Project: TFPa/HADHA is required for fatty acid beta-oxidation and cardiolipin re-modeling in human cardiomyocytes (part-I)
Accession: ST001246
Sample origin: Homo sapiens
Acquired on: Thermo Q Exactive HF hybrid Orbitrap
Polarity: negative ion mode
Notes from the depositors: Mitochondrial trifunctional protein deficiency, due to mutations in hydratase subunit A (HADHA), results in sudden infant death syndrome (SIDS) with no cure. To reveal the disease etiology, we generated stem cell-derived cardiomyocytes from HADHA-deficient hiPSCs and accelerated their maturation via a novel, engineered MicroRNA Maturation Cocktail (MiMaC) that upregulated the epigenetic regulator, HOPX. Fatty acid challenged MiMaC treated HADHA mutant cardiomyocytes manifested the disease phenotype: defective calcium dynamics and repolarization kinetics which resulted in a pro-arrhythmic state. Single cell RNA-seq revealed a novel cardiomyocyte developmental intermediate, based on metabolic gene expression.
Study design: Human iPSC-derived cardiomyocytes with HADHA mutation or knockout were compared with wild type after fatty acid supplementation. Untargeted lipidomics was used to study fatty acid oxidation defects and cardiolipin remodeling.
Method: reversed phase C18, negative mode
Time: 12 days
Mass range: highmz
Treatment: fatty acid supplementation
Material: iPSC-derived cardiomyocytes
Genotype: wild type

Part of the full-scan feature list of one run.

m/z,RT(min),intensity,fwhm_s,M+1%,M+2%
1452.8686,5.84,2.5e4,3,-,-
1469.1139,5.84,2.4e4,2,-,-
1597.2279,5.84,2.4e4,2,66,40
1419.1066,5.84,1.5e4,3,-,-
1353.8657,5.84,1.4e4,1,-,-
1483.1022,5.85,3.2e4,5,62,18
1452.2962,5.85,3.5e4,3,89,-
1314.9336,5.85,1.4e4,2,-,-
1328.0878,5.86,8.9e4,2,81,-
1278.0702,5.86,7.8e4,3,90,42
1503.3270,5.86,5.5e4,3,-,-
1525.1737,5.86,4.7e4,3,54,-
1541.0909,5.86,3.7e4,6,-,-
1490.1016,5.86,3.7e4,4,-,-
1498.1172,5.86,2.9e4,6,-,-
1365.9516,5.86,2.2e4,3,-,-
1501.8044,5.86,2.1e4,3,289,-
1479.9885,5.86,1.9e4,6,-,-
1349.0744,5.86,1.8e4,4,-,-
1331.1015,5.86,1.8e4,5,-,-
1316.0850,5.86,1.7e4,4,-,-
1389.9664,5.86,1.6e4,3,80,-
1501.8682,5.86,6.5e4,3,-,-
1882.3063,5.86,2.0e4,3,118,94
1318.8524,5.86,1.8e4,3,75,-
1426.9035,5.86,1.8e4,3,-,-
1302.8442,5.86,1.5e4,2,-,-
1352.8660,5.86,1.4e4,3,-,-
1401.1529,5.86,1.3e4,4,-,-
1592.0672,5.86,1.8e4,2,-,-
1400.0887,5.87,3.9e4,4,-,-
1619.0456,5.87,1.8e4,3,64,-
1320.8589,5.87,1.6e4,2,-,-
1585.0874,5.87,1.5e4,2,-,-
1388.1431,5.87,1.4e4,2,-,-
1532.1221,5.87,8.2e4,4,-,-
1600.0617,5.87,7.1e4,4,-,-
1386.1363,5.87,3.9e4,2,-,-
1364.9481,5.87,3.5e4,4,-,-
1668.2216,5.87,3.4e4,3,118,46
1251.8720,5.87,2.9e4,4,-,-
1275.8915,5.87,2.8e4,5,-,-
1278.8197,5.87,2.0e4,4,-,-
1262.8304,5.87,1.9e4,1,-,-
1260.8213,5.87,1.4e4,5,-,-
1593.0647,5.88,1.9e4,4,-,-
1382.8615,5.88,1.6e4,2,-,-
1695.2372,5.88,1.3e4,2,-,-
1606.0777,5.88,6.7e4,4,120,62
1601.0684,5.88,6.5e4,4,62,24
1249.8620,5.88,5.3e4,4,83,-
1508.1162,5.88,4.6e4,4,-,-
1540.0712,5.88,4.0e4,3,-,-
1363.9473,5.88,3.6e4,4,-,-
1274.8864,5.88,3.2e4,5,-,-
1533.1296,5.88,2.8e4,4,-,-
1549.1267,5.88,2.8e4,5,-,-
1745.1509,5.88,1.6e4,2,105,67
1381.8601,5.88,1.5e4,5,-,-
1579.9747,5.88,1.5e4,4,-,-
1459.1598,5.89,8.1e4,4,88,-
1562.1537,5.89,7.3e4,2,91,-
1513.1830,5.89,6.9e4,2,34,-
1555.1212,5.89,5.6e4,3,50,-
1516.1105,5.89,5.4e4,3,105,-
1387.1394,5.89,3.4e4,3,-,-
1587.0659,5.89,3.3e4,3,50,-
1321.8302,5.89,2.4e4,3,74,-
1379.9906,5.89,2.4e4,5,-,-
1215.7718,5.89,2.3e4,4,50,26
1683.0689,5.89,2.1e4,4,54,-
1276.8857,5.89,2.0e4,3,-,-
1259.8299,5.89,1.6e4,3,-,-
1626.0736,5.89,1.6e4,4,88,-
1296.8192,5.89,1.5e4,2,25,-
1656.1555,5.89,1.5e4,3,-,-
1576.0541,5.89,1.3e4,2,-,-
1584.0685,5.89,2.6e4,4,-,-
1582.0495,5.89,2.2e4,3,-,-
1579.1587,5.89,1.9e4,2,58,-
1289.8470,5.89,1.5e4,3,-,-
1659.1567,5.90,1.5e4,2,-,-
1614.1891,5.91,4.3e4,3,102,56
1541.0729,5.91,2.2e4,2,-,-
1674.1760,5.91,2.0e4,2,-,-
1564.0758,5.91,1.3e4,1,-,-
1548.1277,5.91,6.8e4,6,-,-
1213.7665,5.91,5.7e4,5,-,-
1617.1965,5.91,5.2e4,3,80,-
1577.1594,5.91,3.4e4,2,100,-
1561.2084,5.91,2.9e4,2,-,-
1670.1644,5.91,2.9e4,3,127,85
1585.0541,5.91,2.8e4,2,61,-
1582.0708,5.91,2.5e4,1,84,-
1646.1581,5.91,2.0e4,3,89,47
1641.2588,5.91,1.7e4,2,-,-
1295.8209,5.91,1.5e4,4,-,-
1660.1652,5.91,1.5e4,3,-,-
1611.0665,5.91,1.3e4,3,-,-
1657.1587,5.91,1.3e4,1,-,-
1564.1673,5.91,8.3e4,3,87,42
1569.1115,5.91,4.6e4,3,-,-
1560.0454,5.91,1.4e4,2,-,-
1400.8703,5.91,4.6e4,4,39,-
1431.0933,5.91,4.1e4,6,-,-
1633.2035,5.91,1.8e4,1,-,-
1557.1480,5.91,1.4e4,2,-,-
1593.1855,5.92,7.5e4,3,-,-
1567.1754,5.92,6.6e4,3,-,-
1576.2768,5.92,6.6e4,2,113,56
1389.8375,5.92,6.1e4,2,83,66
1399.8669,5.92,5.4e4,3,-,-
1387.8677,5.92,4.8e4,3,78,-
1214.7692,5.92,4.5e4,5,-,-
1527.1851,5.92,4.4e4,4,-,-
1655.2708,5.92,3.4e4,2,99,65
1619.1998,5.92,2.7e4,2,-,-
1432.0988,5.92,2.5e4,2,37,-
1673.1738,5.92,2.4e4,3,-,-
1642.2606,5.92,2.0e4,2,47,-
1363.8227,5.92,1.9e4,2,71,58
1373.8512,5.92,1.6e4,3,88,65
1604.1738,5.92,1.6e4,4,63,101
1574.1414,5.92,1.5e4,1,-,-
1649.1524,5.92,1.4e4,2,-,-
1461.1737,5.92,8.2e4,3,65,30
1553.2060,5.92,7.2e4,2,97,-
1594.1448,5.92,6.1e4,3,91,-
1538.1526,5.92,6.0e4,3,-,-
1562.2500,5.92,3.4e4,2,97,47
1373.0820,5.92,2.5e4,2,100,53
1602.2956,5.92,2.4e4,2,118,51
1607.1869,5.92,1.9e4,2,53,78
1630.2582,5.92,1.8e4,2,76,-
1675.1686,5.92,1.5e4,2,110,-
1561.0519,5.92,1.4e4,2,-,-
1651.1751,5.92,1.3e4,1,-,-
1327.8472,5.92,9.1e4,3,79,37
1620.1650,5.92,2.6e4,3,103,-
1644.2583,5.92,2.3e4,2,70,31
1552.2222,5.92,1.4e4,2,-,-
1635.2082,5.93,2.4e4,3,-,-
1632.2145,5.93,1.7e4,2,141,-
1589.2723,5.93,1.3e4,2,50,-
1632.2273,5.93,1.3e4,2,-,-
1565.2302,5.94,6.5e4,2,94,47
1555.2055,5.94,5.5e4,3,-,-
1661.2458,5.94,3.2e4,3,92,81
1464.1333,5.94,6.3e4,3,73,35
1647.2361,5.94,4.0e4,2,85,49
1497.9059,5.94,3.1e4,4,-,-
1659.2561,5.94,2.3e4,3,75,-
1636.1949,5.94,2.3e4,3,117,-
1613.1660,5.94,1.3e4,2,-,-
1528.0972,5.95,1.4e4,1,-,-
1462.1180,5.96,5.3e4,2,92,-
1591.2335,5.96,1.9e4,2,122,80
1719.1924,5.96,1.5e4,3,-,-
1550.1375,5.96,3.0e4,8,98,-
1498.9093,5.96,2.7e4,4,41,18
1636.1601,5.96,1.4e4,1,-,-
1557.9334,5.96,1.4e4,3,85,-
1570.1400,5.97,8.0e4,4,108,88
1605.2633,5.97,4.3e4,3,-,-
1560.1638,5.97,3.8e4,3,-,-
1653.1638,5.97,2.6e4,3,-,-
1654.1464,5.97,1.6e4,3,-,-
1733.1988,5.97,1.5e4,3,72,-
1471.8902,5.97,1.5e4,4,71,36
1602.1642,5.97,1.4e4,3,-,-
1586.1852,5.97,5.7e4,3,49,-
1599.1319,5.97,3.7e4,4,76,46
1676.2102,5.97,4.7e4,3,-,-
1613.2104,5.97,1.9e4,2,30,-
1758.2159,5.97,1.4e4,3,-,-
1677.2129,5.99,4.5e4,4,67,-
1693.2033,5.99,3.3e4,7,62,-
1699.2668,5.99,2.6e4,2,92,59
1713.2772,5.99,2.2e4,3,78,-
1617.2533,5.99,6.2e4,3,97,43
1596.1565,5.99,6.0e4,6,108,83
1690.2206,5.99,4.6e4,7,82,-
1561.2086,5.99,4.5e4,2,85,108
1265.8456,5.99,3.0e4,3,59,26
1679.1739,5.99,1.9e4,7,-,-
1667.3203,5.99,1.8e4,3,-,-
1526.1540,5.99,1.6e4,4,-,-
1682.3508,5.99,1.5e4,2,-,-
1715.2686,5.99,1.5e4,3,-,-
1545.1076,6.00,6.0e4,2,-,-
1666.3164,6.00,1.7e4,2,-,-
1518.1690,6.00,1.4e4,4,-,-
1687.2436,6.00,3.6e4,3,-,-
1663.2036,6.00,2.3e4,4,-,-
1680.3437,6.00,2.0e4,2,115,-
1673.2329,6.00,1.6e4,6,88,62
1568.1011,6.00,1.4e4,3,99,-
1518.0756,6.01,1.9e4,3,111,-
1496.1069,6.01,5.6e4,3,86,45
1612.1289,6.01,5.5e4,3,118,96
1548.1329,6.01,5.5e4,5,-,-
1553.1887,6.01,4.3e4,5,-,-
1725.2787,6.01,3.7e4,3,109,60
1552.1621,6.01,2.6e4,7,-,-
1739.2967,6.01,2.4e4,3,94,69
1628.1996,6.01,1.6e4,7,99,-
1748.1776,6.01,1.3e4,3,-,-
1624.2394,6.03,1.3e4,2,-,-
1667.1717,6.03,5.9e4,5,-,-
1567.1410,6.03,4.7e4,3,-,-
1689.2193,6.03,4.2e4,5,-,-
1747.1810,6.03,1.5e4,5,-,-
1787.2132,6.03,1.4e4,4,-,-
1555.1970,6.03,2.6e4,4,-,-
1732.1683,6.03,2.5e4,4,-,-
1734.1806,6.03,1.9e4,4,62,-
1779.2137,6.03,1.6e4,4,-,-
1604.1796,6.03,1.4e4,9,-,-
1650.1672,6.04,6.0e4,4,110,55
1586.1052,6.04,6.9e4,3,121,-
1719.2253,6.04,6.4e4,4,-,-
1688.2214,6.04,4.8e4,5,-,-
1624.1380,6.04,4.8e4,4,100,-
1593.1569,6.04,4.2e4,3,-,-
1549.1370,6.04,4.2e4,5,-,-
1668.1667,6.04,3.8e4,7,57,-
1554.1982,6.04,3.6e4,4,-,-
1785.2256,6.04,2.8e4,4,-,-
1643.1432,6.04,2.4e4,5,-,-
1733.1706,6.04,2.2e4,4,-,-
1771.2109,6.04,2.2e4,4,-,-
1706.1976,6.04,2.1e4,3,-,-
1627.1682,6.04,1.8e4,4,-,-
1778.2045,6.04,1.5e4,4,-,-
1415.0947,6.04,1.4e4,3,90,65
1761.2713,6.04,1.4e4,3,-,-
1792.2201,6.04,1.4e4,4,91,-
1749.1837,6.04,1.3e4,3,-,-
1680.1640,6.04,1.8e4,6,-,-
1740.1666,6.04,1.4e4,4,134,63
1615.1227,6.04,3.4e4,5,65,-
1742.2672,6.04,1.5e4,6,-,-
1698.1664,6.04,1.4e4,5,-,-
1723.1731,6.04,1.4e4,3,95,-
1718.2353,6.05,7.7e4,4,-,-
1662.2518,6.05,7.7e4,3,-,-
1642.1364,6.05,5.1e4,4,-,-
1720.2180,6.05,4.3e4,4,-,-
1613.1916,6.05,3.9e4,2,-,-
1692.2095,6.05,3.8e4,7,-,-
1626.1625,6.05,3.4e4,4,-,-
1694.1865,6.05,3.2e4,4,88,-
1560.0930,6.05,2.7e4,3,113,-
1784.2261,6.05,2.7e4,4,-,-
1786.2229,6.05,2.5e4,4,-,-
1503.1720,6.05,2.4e4,6,-,-
1722.1919,6.05,2.2e4,5,-,-
1707.1607,6.05,2.0e4,4,63,-
1743.2467,6.05,1.6e4,1,-,-
1649.2392,6.05,1.5e4,3,-,-
1612.1953,6.06,7.2e4,4,-,-
1663.2402,6.06,4.2e4,3,-,-
1543.1813,6.06,2.6e4,4,17,-
1770.2091,6.06,2.4e4,4,-,-
1502.1566,6.06,2.2e4,3,-,-
1696.1720,6.06,2.2e4,5,65,-
1562.1112,6.06,2.0e4,6,-,-
1772.2191,6.06,1.6e4,5,-,-
1743.2694,6.06,1.5e4,4,-,-
1798.2455,6.06,1.3e4,3,-,-
1646.2380,6.06,6.3e4,3,101,67
1411.8693,6.06,6.2e4,4,78,34
1721.1966,6.06,2.7e4,4,-,-
1728.2473,6.06,2.3e4,4,103,65
1397.8514,6.06,2.1e4,4,-,-
1576.1506,6.07,4.1e4,4,-,-
1744.2489,6.07,1.3e4,3,84,-
1510.0787,6.07,7.2e4,3,101,-
1516.1257,6.07,6.8e4,2,-,-
1536.0974,6.07,6.2e4,2,89,-
1574.1380,6.07,5.3e4,3,99,-
1670.1570,6.07,2.4e4,3,78,84
1567.1839,6.07,2.3e4,2,38,-
1388.8256,6.07,1.7e4,4,-,-
1398.8537,6.07,1.6e4,4,64,-
1504.1939,6.08,1.4e4,3,-,-
1567.1045,6.08,1.4e4,2,96,-
1531.1963,6.08,1.3e4,2,-,-
1656.1309,6.08,2.6e4,3,88,52
1593.1212,6.08,2.2e4,3,-,-
1569.1347,6.08,1.6e4,3,-,-
1563.1255,6.08,1.3e4,4,-,-
1601.1577,6.09,1.8e4,4,-,-
1389.8248,6.09,1.4e4,4,-,-
1277.8425,6.09,1.3e4,7,-,-
1530.2128,6.09,3.5e4,4,60,-
1446.0925,6.09,3.0e4,3,83,-
1564.1694,6.09,2.5e4,1,-,-
1387.8215,6.10,2.0e4,4,-,-
1618.1573,6.10,1.5e4,5,-,-
1480.1304,6.10,2.1e4,3,80,-
1468.0709,6.10,1.7e4,3,107,-
1523.0501,6.10,1.5e4,2,93,68
1518.0091,6.10,1.4e4,2,79,82
1463.0774,6.10,5.4e4,3,-,-
1614.1723,6.10,4.7e4,3,100,65
1542.0710,6.10,4.0e4,3,97,86
1529.2065,6.10,3.6e4,4,-,-
1470.0886,6.10,3.2e4,4,84,-
1211.8112,6.10,1.8e4,4,45,-
1448.1007,6.10,1.7e4,3,-,-
1365.0779,6.10,2.1e4,4,92,-
1492.0699,6.10,1.5e4,3,93,-
1545.0400,6.11,4.9e4,2,63,-
1617.1473,6.11,2.4e4,5,-,-
1518.1019,6.11,5.7e4,3,96,-
1210.8056,6.11,2.6e4,4,-,-
1517.1791,6.11,2.4e4,3,-,-
1553.0442,6.11,2.1e4,2,-,-
1475.1151,6.12,5.8e4,3,-,-
1552.0443,6.12,2.2e4,3,-,-
1547.0334,6.12,1.7e4,3,47,-
1558.0857,6.12,1.7e4,2,54,-
1554.0338,6.12,1.9e4,2,78,-
1284.0831,6.13,8.2e4,2,79,38
1557.0846,6.13,2.2e4,4,-,-
1476.1243,6.13,1.6e4,3,-,-
1626.1693,6.13,1.3e4,5,-,-
1576.0867,6.13,2.9e4,5,98,-
1613.0798,6.13,1.7e4,2,-,-
1622.1787,6.13,1.6e4,4,96,-
1531.1243,6.13,6.0e4,3,-,-
1544.1071,6.13,3.6e4,3,-,-
1568.0860,6.13,2.9e4,3,102,-
1562.0806,6.13,2.3e4,2,-,-
1641.1918,6.13,2.0e4,3,58,-
1648.1924,6.13,2.0e4,3,80,-
1587.0585,6.13,1.8e4,2,-,-
1608.0843,6.13,1.7e4,6,-,-
1342.1053,6.13,1.3e4,2,77,-
1612.1089,6.14,1.5e4,1,-,-
1640.1895,6.14,2.0e4,3,-,-
1558.1816,6.15,8.3e4,3,98,46
1570.0549,6.15,4.8e4,6,96,92
1545.1105,6.15,3.1e4,2,-,-
1468.1154,6.15,2.8e4,3,-,-
1552.0990,6.15,2.3e4,3,104,-
1564.1047,6.15,1.8e4,1,-,-
1560.0885,6.15,1.8e4,3,79,-
1563.2250,6.15,1.7e4,3,65,31
1482.0879,6.15,1.7e4,3,99,-
1628.0733,6.15,1.5e4,3,92,-
1561.1905,6.15,1.4e4,3,-,-
1617.1811,6.15,1.4e4,2,-,-
1596.0907,6.15,9.2e4,4,94,-
1567.1875,6.15,7.9e4,4,65,35
1602.1055,6.15,6.8e4,5,112,94
1588.0828,6.15,6.2e4,3,92,39
1578.0654,6.15,5.7e4,4,92,-
1460.1064,6.15,3.7e4,3,-,-
1505.1994,6.15,3.2e4,4,-,-
1504.1185,6.15,2.9e4,5,53,-
1610.1103,6.15,2.8e4,3,71,-
1555.2189,6.15,2.7e4,3,107,56
1575.0809,6.15,2.6e4,3,-,-
1599.0784,6.15,2.5e4,4,-,-
1393.1002,6.15,2.2e4,3,-,-
1662.0799,6.15,1.9e4,4,-,-
1279.9972,6.15,1.8e4,3,-,-
1314.1098,6.15,1.8e4,2,-,-
1462.1126,6.15,1.6e4,2,-,-
1684.1111,6.15,1.5e4,3,-,-
1664.0713,6.15,1.4e4,4,73,64
1534.0866,6.15,1.4e4,2,144,-
1329.8552,6.15,1.4e4,5,79,-
1401.1063,6.15,1.4e4,3,-,-
1576.1999,6.15,1.3e4,3,91,-
1671.0925,6.16,2.6e4,5,65,32
1269.8318,6.16,1.6e4,4,-,-
1614.0617,6.16,1.5e4,3,76,-
1461.1079,6.17,3.2e4,2,-,-
1678.0914,6.17,2.2e4,5,113,67
1469.1127,6.17,1.7e4,3,-,-
1663.0924,6.17,1.6e4,4,-,-
1598.0781,6.17,4.6e4,5,-,-
1399.0939,6.17,2.2e4,6,91,-
1345.1228,6.17,1.9e4,3,59,-
1591.1782,6.17,1.4e4,4,-,-
1338.1128,6.17,1.4e4,3,-,-
1594.1013,6.17,7.2e4,4,96,-
1509.1876,6.17,4.3e4,3,77,-
1670.0887,6.17,2.7e4,5,-,-
1556.0873,6.17,2.3e4,6,-,-
1584.2035,6.17,2.3e4,4,-,-
1270.8392,6.17,1.4e4,4,-,-
1685.1098,6.17,1.4e4,3,-,-
1340.8654,6.17,2.9e4,4,-,-
1620.1197,6.17,2.5e4,3,-,-
1642.0879,6.17,1.5e4,5,-,-
1336.1073,6.18,3.3e4,4,82,-
